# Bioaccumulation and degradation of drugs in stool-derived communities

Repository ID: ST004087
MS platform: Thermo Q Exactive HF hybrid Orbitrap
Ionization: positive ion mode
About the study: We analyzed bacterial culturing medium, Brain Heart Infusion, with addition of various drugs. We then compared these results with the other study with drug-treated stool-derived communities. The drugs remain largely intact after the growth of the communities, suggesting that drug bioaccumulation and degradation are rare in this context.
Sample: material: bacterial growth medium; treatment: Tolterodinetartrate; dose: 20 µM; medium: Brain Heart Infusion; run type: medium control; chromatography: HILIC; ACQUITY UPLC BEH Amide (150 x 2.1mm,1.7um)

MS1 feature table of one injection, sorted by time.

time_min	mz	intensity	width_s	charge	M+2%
0.42	95.061	1.4e6	1	-	-
0.42	231.093	1.4e6	1	-	-
0.42	179.118	1.4e6	3	-	-
0.42	112.018	1.3e6	2	-	-
0.42	102.092	1.3e6	3	-	-
0.42	209.129	1.3e6	9	-	-
0.42	170.118	1.3e6	2	-	-
0.42	102.055	1.1e6	2	-	-
0.42	130.159	1.1e6	2	-	-
0.42	169.977	1.1e6	6	-	-
0.42	168.102	1.0e6	9	-	-
0.42	230.118	1.0e6	2	-	-
0.42	242.284	9.8e5	1	-	-
0.42	184.133	9.6e5	2	-	-
0.42	342.181	9.3e5	2	-	-
0.42	195.149	9.2e5	3	-	-
0.42	356.255	9.1e5	2	-	-
0.42	274.274	8.8e5	1	-	-
0.42	194.118	8.2e5	3	-	-
0.42	97.065	8.0e5	3	-	-
0.42	166.123	7.8e5	3	-	-
0.42	241.097	7.1e5	2	-	-
0.42	327.009	7.1e5	3	-	-
0.42	109.522	6.7e5	4	-	-
0.42	174.091	6.7e5	3	-	-
0.42	311.068	6.5e5	2	-	-
0.42	82.064	6.2e5	2	-	-
0.42	209.946	6.1e5	3	-	-
0.42	104.071	6.1e5	13	-	-
0.42	175.087	5.8e5	4	-	-
0.42	418.234	5.6e5	2	-	-
0.42	169.133	5.3e5	2	-	-
0.42	135.102	5.1e5	2	-	-
0.42	206.081	4.6e5	2	-	-
0.42	162.091	4.5e5	3	-	-
0.42	106.050	3.8e5	11	-	-
0.42	128.107	3.7e5	10	-	-
0.43	200.996	4.0e6	12	-	-
0.43	326.920	3.1e6	2	-	-
0.43	231.113	3.0e6	3	-	-
0.43	227.175	2.9e6	2	-	-
0.43	213.160	2.7e6	1	-	-
0.43	393.122	2.5e6	2	-	-
0.43	359.819	2.5e6	1	-	-
0.43	116.144	2.4e6	2	-	-
0.43	433.819	2.4e6	1	-	-
0.43	430.200	1.8e6	2	-	-
0.43	261.160	1.6e6	2	-	-
0.43	354.112	1.5e6	1	-	-
0.43	405.825	1.4e6	1	-	-
0.43	289.889	1.4e6	1	-	-
0.43	327.918	1.4e6	3	-	-
0.43	505.749	1.4e6	2	-	-
0.43	453.307	1.3e6	2	-	-
0.43	256.159	1.3e6	1	-	-
0.43	332.911	1.2e6	2	-	-
0.43	193.134	1.2e6	2	-	-
0.43	178.086	1.2e6	3	-	-
0.43	303.904	1.1e6	2	-	-
0.43	246.863	1.1e6	2	-	-
0.43	223.144	1.1e6	2	-	-
0.43	253.155	1.1e6	2	-	-
0.43	65.006	1.1e6	3	-	-
0.43	120.081	1.1e6	12	-	-
0.43	107.518	1.0e6	3	-	-
0.43	325.240	9.8e5	2	-	-
0.43	202.144	8.6e5	2	-	-
0.43	219.113	8.5e5	2	-	-
0.43	148.061	8.2e5	7	-	-
0.43	182.118	7.9e5	6	-	-
0.43	83.061	7.9e5	3	-	-
0.43	286.892	7.7e5	2	-	-
0.43	136.076	7.1e5	8	-	-
0.43	189.102	7.1e5	4	-	-
0.43	181.993	7.0e5	3	-	-
0.43	191.118	6.6e5	3	-	-
0.43	257.129	5.4e5	2	-	-
0.43	247.144	5.4e5	2	-	-
0.43	124.039	4.2e5	5	-	-
0.43	212.142	4.1e5	2	-	-
0.44	386.080	3.5e6	3	-	-
0.44	210.113	2.4e6	5	-	-
0.44	207.113	1.9e6	3	-	-
0.44	532.010	1.7e6	1	-	-
0.44	339.083	1.0e6	7	-	-
0.44	350.100	9.4e5	2	-	-
0.44	196.133	9.4e5	3	-	-
0.44	61.282	6.8e5	2	-	-
0.44	201.102	6.6e5	2	-	-
0.44	160.097	6.5e5	2	-	-
0.44	427.106	6.5e5	3	-	-
0.44	301.213	5.4e5	3	-	-
0.44	190.086	4.6e5	3	-	-
0.44	179.082	3.4e5	8	-	-
0.44	183.113	3.2e6	7	-	-
0.44	158.081	1.6e6	9	-	-
0.44	287.196	1.1e6	2	-	-
0.44	130.086	1.0e6	12	-	-
0.44	146.081	8.5e5	1	-	-
0.44	160.076	7.2e5	4	-	-
